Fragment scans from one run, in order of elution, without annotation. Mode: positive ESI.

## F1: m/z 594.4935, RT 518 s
  339.3278 | 100
  577.4642 | 31
  310.3052 | 25
  340.3242 | 21
  175.1324 | 12
  591.4327 | 11
  592.4424 | 11
  311.2961 | 10
  578.4764 | 9
  245.2594 | 8
  309.3156 | 8
  327.3320 | 8
  592.4012 | 8
  352.2517 | 7
  312.2999 | 7
  122.1025 | 6
  454.3359 | 6
  174.1432 | 6
  325.3064 | 6
  109.0972 | 6
  103.0739 | 5
  214.1446 | 5
  339.2618 | 5
  87.0390 | 5
  101.0926 | 5
  157.1183 | 5
  311.2102 | 5
  115.0723 | 4

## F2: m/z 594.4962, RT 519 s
  339.3260 | 100
  340.3289 | 38
  594.4965 | 22
  310.3111 | 17
  577.4749 | 11
  87.0406 | 10
  578.4724 | 7
  233.1741 | 7
  591.3403 | 7
  115.1114 | 6
  365.2847 | 6
  313.3112 | 5
  77.8801 | 5
  177.1650 | 5
  591.3958 | 5
  155.0660 | 5
  203.1267 | 5
  251.1744 | 5
  591.4490 | 5
  592.4133 | 4
  590.1046 | 4
  286.6890 | 4
  340.2898 | 4
  341.3226 | 4
  399.1133 | 4
  117.0884 | 4
  170.1139 | 4
  261.1317 | 4

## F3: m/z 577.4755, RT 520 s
  339.3227 | 100
  340.3252 | 22
  575.4205 | 11
  577.4677 | 11
  574.3855 | 11
  575.3740 | 11
  123.1170 | 9
  165.1337 | 8
  544.4689 | 7
  575.5278 | 7
  309.1783 | 6
  233.1832 | 6
  204.1497 | 6
  117.0926 | 6
  240.8749 | 6
  511.5226 | 6
  302.2087 | 6
  574.5074 | 6
  409.1158 | 6
  246.8311 | 5
  267.2570 | 5
  564.3755 | 5
  103.0736 | 5
  341.3233 | 5
  244.8287 | 5
  461.2453 | 5
  113.1255 | 4
  352.2428 | 4

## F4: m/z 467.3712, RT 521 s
  467.3771 | 100
  383.8055 | 18
  405.3017 | 14
  239.1443 | 12
  177.1071 | 12
  230.1037 | 11
  159.1170 | 10
  363.1890 | 10
  157.1230 | 9
  299.0732 | 9
  407.1326 | 9
  224.0659 | 8
  408.3382 | 8
  465.5113 | 8
  243.2872 | 7

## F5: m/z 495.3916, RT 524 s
  98.9818 | 100
  267.1723 | 35
  435.3555 | 17
  204.9571 | 12
  293.1586 | 10
  153.0973 | 10
  285.2858 | 10
  270.3257 | 10
  457.3425 | 9
  239.1397 | 9
  493.2932 | 9
  156.9898 | 8
  476.4012 | 8
  137.0081 | 8
  237.1604 | 8
  241.1254 | 7
  452.3616 | 7
  477.8095 | 7
  157.1203 | 6
  437.1736 | 6
  100.9861 | 6
  357.1668 | 6
  388.7749 | 6
  452.7088 | 6
  240.2231 | 5
  352.7113 | 5
  171.0094 | 5
  436.3669 | 5

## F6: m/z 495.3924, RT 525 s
  98.9823 | 100
  267.1724 | 27
  435.3531 | 21
  116.9919 | 20
  436.3698 | 11
  457.3441 | 6
  493.2330 | 5
  493.5425 | 4
  285.1823 | 4
  301.9384 | 4
  174.0322 | 3

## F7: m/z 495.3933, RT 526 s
  98.9819 | 100
  435.3593 | 22
  267.1714 | 20
  116.9933 | 12
  457.3420 | 7
  436.3614 | 5
  268.1725 | 4
  133.0864 | 3

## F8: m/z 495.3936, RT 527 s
  98.9823 | 100
  435.3574 | 32
  267.1732 | 16
  116.9916 | 10
  457.3418 | 9
  436.3663 | 7
  99.1151 | 4
  437.3691 | 3
  458.3579 | 3

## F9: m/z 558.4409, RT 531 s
  124.0846 | 100
  87.0432 | 23
  117.0897 | 17
  125.0790 | 15
  204.1539 | 13
  333.2353 | 13
  549.8623 | 13
  123.0959 | 12
  411.7968 | 12
  234.1761 | 11
  203.1851 | 11
  556.4017 | 11
  513.4811 | 11
  115.0720 | 10
  122.1005 | 10
  216.9081 | 10
  369.2568 | 10
  176.1311 | 9
  285.8206 | 9
  234.8266 | 9
  334.1599 | 9
  177.1105 | 8
  208.9071 | 8
  81.0308 | 8
  101.0531 | 8
  203.0818 | 8
  327.3403 | 8
  331.1743 | 8

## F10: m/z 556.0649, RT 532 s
  124.0848 | 100
  175.1302 | 34
  117.0908 | 21
  553.3486 | 19
  98.9830 | 17
  273.1873 | 16
  186.1246 | 13
  283.2539 | 11
  291.2188 | 10
  166.1232 | 8
  234.1777 | 8
  321.2765 | 8
  87.0416 | 8
  336.6906 | 7
  215.1465 | 7
  554.4283 | 7
  108.0837 | 7
  235.1311 | 7
  510.4109 | 7
  371.0878 | 7
  119.0902 | 6
  214.1291 | 6
  501.3661 | 6
  554.3566 | 6
  261.1618 | 6
  125.0381 | 6
  267.2601 | 6
  466.3309 | 6

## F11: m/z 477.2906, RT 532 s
  98.9822 | 100
  435.3598 | 15
  267.1729 | 13
  436.3672 | 5
  116.9920 | 5
  268.1765 | 3

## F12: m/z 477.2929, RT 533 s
  98.9819 | 100
  435.3583 | 20
  267.1720 | 12
  116.9926 | 7
  436.3560 | 5

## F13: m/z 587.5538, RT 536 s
  587.5472 | 100
  584.4037 | 15
  585.4192 | 11
  117.0887 | 10
  115.0757 | 10
  584.4474 | 10
  99.0781 | 9
  558.0148 | 9
  349.9575 | 8
  186.1135 | 8
  402.2639 | 8
  161.1259 | 8
  219.1240 | 8
  286.2120 | 8
  175.1196 | 7
  319.1245 | 7
  137.1338 | 7
  315.2316 | 6
  101.0558 | 6
  133.0886 | 6
  421.2324 | 6
  132.9521 | 6
  153.1226 | 6
  182.9065 | 6
  333.1656 | 6
  378.2000 | 5
  492.3979 | 5
  585.4864 | 5

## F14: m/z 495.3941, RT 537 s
  98.9819 | 100
  267.1698 | 36
  435.3540 | 35
  116.9931 | 15
  457.3447 | 6
  436.3676 | 5
  493.5404 | 4
  437.3716 | 3

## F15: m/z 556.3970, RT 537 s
  124.0857 | 100
  117.0887 | 43
  81.0285 | 22
  87.0431 | 17
  101.0924 | 15
  233.1733 | 15
  355.1898 | 13
  155.0970 | 13
  156.0986 | 12
  108.0861 | 11
  204.1515 | 11
  273.1823 | 11
  108.0252 | 10
  243.1792 | 10
  279.1399 | 10
  220.8831 | 10
  313.2697 | 10
  553.0574 | 10
  166.1247 | 10
  542.3942 | 10
  331.2085 | 9
  390.7677 | 9
  159.1191 | 9
  214.1361 | 9
  373.3747 | 9
  506.3334 | 9
  537.3832 | 9
  125.0870 | 8

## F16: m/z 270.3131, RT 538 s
  270.3144 | 100
  251.1855 | 9
  100.9859 | 8
  212.2349 | 7
  213.1312 | 7
  252.1896 | 6
  253.0969 | 6
  268.2303 | 5

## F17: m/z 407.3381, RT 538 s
  98.9827 | 100
  405.1771 | 13
  405.3877 | 12
  141.0530 | 8
  116.9924 | 7
  118.9955 | 6
  207.0995 | 6
  362.8931 | 6
  162.9050 | 6

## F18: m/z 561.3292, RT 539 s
  282.2769 | 100
  310.3084 | 77
  327.3334 | 28
  124.0845 | 25
  561.3219 | 18
  299.3005 | 17
  559.3882 | 17
  309.3266 | 14
  281.2914 | 7
  283.2659 | 5
  117.0922 | 5
  215.1446 | 4
  98.9809 | 4
  515.3039 | 4
  559.5270 | 4
  279.2278 | 3
  349.2773 | 3
  87.0465 | 3

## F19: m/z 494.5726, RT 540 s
  98.9824 | 100
  494.5676 | 21
  267.1743 | 11
  435.3593 | 11
  80.9726 | 5
  116.9929 | 4
  435.3242 | 4

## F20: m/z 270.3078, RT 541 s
  189.1165 | 100
  99.0774 | 83
  221.1142 | 80
  168.1329 | 77
  168.0415 | 67
  86.1022 | 53

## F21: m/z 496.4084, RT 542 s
  98.9820 | 100
  494.5627 | 27
  267.1714 | 21
  435.3619 | 16
  457.3438 | 12
  436.3614 | 9
  116.9939 | 5
  268.1685 | 3
  493.5478 | 3

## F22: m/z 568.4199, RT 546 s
  310.3098 | 100
  565.5669 | 88
  282.2784 | 86
  566.5704 | 33
  283.2803 | 22
  311.3114 | 21
  327.3362 | 18
  281.2927 | 17
  309.3262 | 14
  299.3040 | 13
  117.0890 | 7
  328.3356 | 5
  300.3113 | 3
  175.1290 | 3

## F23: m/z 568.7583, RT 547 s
  310.3091 | 100
  282.2784 | 73
  565.5667 | 49
  566.5728 | 40
  311.3146 | 31
  283.2829 | 20
  309.3229 | 16
  299.3073 | 15
  281.2960 | 15
  327.3382 | 8
  312.3141 | 7
  284.2846 | 5
  117.0903 | 4
  300.3076 | 4

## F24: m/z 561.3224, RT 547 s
  282.2765 | 100
  310.3101 | 93
  561.3245 | 35
  124.0851 | 19
  559.3793 | 19
  309.3209 | 19
  327.3367 | 16
  299.3042 | 13
  281.2944 | 13
  311.3145 | 5
  311.2965 | 5
  223.1454 | 4
  448.2750 | 4
  392.2131 | 3
  179.0324 | 3
  311.1586 | 3

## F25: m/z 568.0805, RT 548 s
  565.5673 | 100
  310.3105 | 74
  282.2785 | 72
  566.5693 | 56
  299.3050 | 22
  309.3265 | 21
  327.3350 | 17
  281.2943 | 15
  283.2814 | 13
  311.3150 | 12
  300.3080 | 5
  175.1311 | 4
  233.1691 | 4
  117.0902 | 3
  328.3397 | 3

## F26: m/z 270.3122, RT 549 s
  270.3143 | 100
  85.0989 | 7
  228.2281 | 7
  246.1288 | 6
  172.0833 | 5
  267.2658 | 5
  227.2603 | 4
  173.0919 | 3

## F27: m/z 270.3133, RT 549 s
  270.3138 | 100
  223.1647 | 7
  146.0732 | 6
  85.1005 | 6
  135.1149 | 4

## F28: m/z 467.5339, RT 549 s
  467.5408 | 100
  450.4623 | 63
  410.2393 | 41
  226.2049 | 40
  98.9815 | 37
  452.3510 | 35
  435.1340 | 31
  101.0554 | 28
  283.1588 | 27
  287.1988 | 27
  227.1998 | 26
  449.3413 | 25
  407.3343 | 23

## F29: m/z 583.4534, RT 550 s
  583.4542 | 100
  581.2762 | 14
  282.2714 | 11
  215.1567 | 11
  287.2108 | 11
  389.2529 | 11
  175.1299 | 10
  87.0430 | 10
  117.0901 | 9
  185.1204 | 9
  500.1765 | 9
  267.1727 | 8
  476.4350 | 8
  95.0837 | 8
  198.9072 | 8
  408.2363 | 8
  580.4910 | 8
  415.2618 | 8
  99.0760 | 7
  136.1219 | 7
  299.3049 | 7
  427.3824 | 6
  174.9998 | 6
  185.1640 | 6
  240.1098 | 6
  267.2249 | 6
  273.1810 | 6
  581.3669 | 6

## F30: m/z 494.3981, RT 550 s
  98.9820 | 100
  435.3597 | 36
  267.1710 | 19
  436.3627 | 7
  187.0390 | 7

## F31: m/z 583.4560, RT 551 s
  583.4545 | 100
  175.1329 | 14
  580.2404 | 11
  133.0867 | 9
  101.0981 | 9
  324.2804 | 9
  141.1286 | 8
  507.3272 | 8
  81.0695 | 7
  115.0739 | 7
  366.7749 | 7
  299.3052 | 6
  137.1074 | 6
  261.1239 | 6
  117.0874 | 6
  98.9828 | 5
  149.0966 | 5
  369.1093 | 5
  392.8698 | 5
  407.2692 | 5
  429.2338 | 5
  525.8576 | 5
  215.1544 | 5
  580.4979 | 5
  581.3525 | 5
  233.1689 | 4
  309.1057 | 4
  581.2392 | 4

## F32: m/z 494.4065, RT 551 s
  98.9818 | 100
  435.3606 | 24
  267.1714 | 14
  187.0400 | 9
  436.3675 | 5
  299.2872 | 4
  157.1184 | 4
  450.4489 | 4
  453.2900 | 4
  454.3376 | 4
  453.3409 | 3
  457.3165 | 3
  116.9973 | 3
  99.9855 | 3
  270.3074 | 3

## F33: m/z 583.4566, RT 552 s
  583.4492 | 100
  581.4443 | 31
  244.1652 | 18
  467.3211 | 16
  291.2195 | 13
  127.1500 | 13
  311.3170 | 13
  581.5794 | 12
  282.2745 | 12
  380.7443 | 10
  101.0516 | 10
  306.2087 | 10
  89.0555 | 10
  309.3265 | 9
  467.8019 | 9
  580.2482 | 9
  81.0283 | 9
  546.3984 | 9
  123.1115 | 8
  568.3969 | 8
  141.1664 | 8
  233.1736 | 8
  288.1738 | 7
  581.2215 | 7
  581.8996 | 7
  265.2419 | 7
  363.0787 | 7
  458.2827 | 7

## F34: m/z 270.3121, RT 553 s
  270.3123 | 100
  227.2653 | 7
  83.0766 | 6
  233.1311 | 5
  185.0102 | 4
  185.0606 | 4
  85.0977 | 4
  213.1280 | 3

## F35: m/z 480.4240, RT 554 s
  98.9827 | 100
  87.0412 | 14
  268.1726 | 11
  373.6783 | 7
  103.0740 | 7
  217.1202 | 6
  435.3539 | 6
  213.1215 | 6
  311.0281 | 6
  184.8934 | 6
  463.4521 | 5
  118.0848 | 5
  207.2110 | 5
  480.4180 | 5
  100.9840 | 5
  226.2046 | 5
  437.3600 | 5
  193.0834 | 4
  226.1171 | 4
  280.9660 | 4
  267.1686 | 4
  284.2625 | 4
  377.2929 | 4

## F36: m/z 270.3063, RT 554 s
  171.0815 | 100
  201.0501 | 97
  173.0706 | 82
  116.0754 | 79
  227.2484 | 79
  99.1117 | 67
  169.9702 | 61
  186.0385 | 55

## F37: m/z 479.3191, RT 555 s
  98.9824 | 100
  479.3261 | 19
  435.3568 | 15
  267.1716 | 12
  436.3700 | 8
  116.9936 | 8
  311.1395 | 5
  268.1683 | 3

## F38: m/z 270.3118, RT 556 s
  270.3118 | 100
  85.0996 | 7
  242.9980 | 5
  138.1365 | 3
  212.2328 | 3
  254.2440 | 3
  189.1105 | 3

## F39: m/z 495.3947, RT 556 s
  98.9822 | 100
  435.3591 | 29
  267.1670 | 20
  116.9915 | 6
  457.3290 | 5
  493.2322 | 4
  436.3632 | 4

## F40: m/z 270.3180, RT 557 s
  187.1389 | 100
  191.1814 | 81

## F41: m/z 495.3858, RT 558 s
  98.9820 | 100
  435.3593 | 15
  457.3419 | 7
  267.1703 | 6
  285.1843 | 3
  116.9883 | 3

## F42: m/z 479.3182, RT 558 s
  98.9818 | 100
  479.3217 | 32
  116.9946 | 18
  267.1653 | 14
  435.3648 | 10
  268.1688 | 4
  124.9336 | 3
  436.3650 | 3

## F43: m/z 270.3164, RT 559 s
  270.3130 | 100
  85.0986 | 13
  212.1888 | 6
  99.1100 | 6
  97.1008 | 5
  141.0902 | 3

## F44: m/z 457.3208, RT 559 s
  187.0358 | 100
  210.0550 | 89
  454.3344 | 89
  289.1592 | 60
  190.9062 | 53
  335.2573 | 49
  202.1033 | 38
  228.1379 | 38

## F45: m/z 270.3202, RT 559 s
  236.1168 | 100
  128.0599 | 97
  85.0992 | 93
  127.1483 | 86
  229.2271 | 79

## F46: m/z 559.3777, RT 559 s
  124.0865 | 100
  559.3829 | 100
  125.0903 | 16
  87.0420 | 15
  557.3708 | 14
  515.3190 | 14
  556.4047 | 12
  557.4453 | 12
  208.9102 | 12
  283.1589 | 12
  373.0998 | 11
  540.2551 | 11
  234.1709 | 10
  538.5004 | 10
  183.0654 | 9
  187.0941 | 9
  556.5447 | 9
  83.0578 | 9
  266.2754 | 9
  123.0875 | 9
  203.1240 | 9
  228.2386 | 8
  245.1115 | 8
  179.1401 | 8
  347.1301 | 8
  543.3177 | 8
  557.5462 | 8
  263.1629 | 7

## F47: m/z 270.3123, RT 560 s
  270.3147 | 100
  85.0988 | 4

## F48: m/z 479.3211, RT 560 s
  98.9821 | 100
  435.3587 | 17
  479.3217 | 14
  267.1736 | 9
  116.9942 | 4
  436.3576 | 3

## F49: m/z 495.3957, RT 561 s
  98.9819 | 100
  435.3588 | 20
  267.1697 | 12
  457.3381 | 8
  116.9910 | 5
  436.3631 | 4
  89.0577 | 4

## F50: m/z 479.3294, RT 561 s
  98.9823 | 100
  267.1700 | 16
  479.3307 | 15
  435.3597 | 10
  116.9918 | 9
  436.3600 | 9
  268.1704 | 5
  85.0962 | 4

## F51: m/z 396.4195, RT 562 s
  396.4224 | 100
  185.2081 | 12
  206.1167 | 11
  321.6880 | 10
  116.1042 | 9
  135.1001 | 8
  228.2250 | 8
  324.3038 | 8
  199.0206 | 8
  298.3094 | 8
  353.2188 | 7
  229.2470 | 7
  260.2462 | 7
  185.0773 | 6
  227.1988 | 6
  154.1219 | 6
  200.2005 | 6
  377.3861 | 5
  394.2113 | 5

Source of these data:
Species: Homo sapiens
MS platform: maXis impact HD
This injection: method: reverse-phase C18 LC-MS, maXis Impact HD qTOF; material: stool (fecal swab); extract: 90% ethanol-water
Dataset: American Gut Phase 1 - Metabolomics
Keywords: human, stool, fecal, metabolome
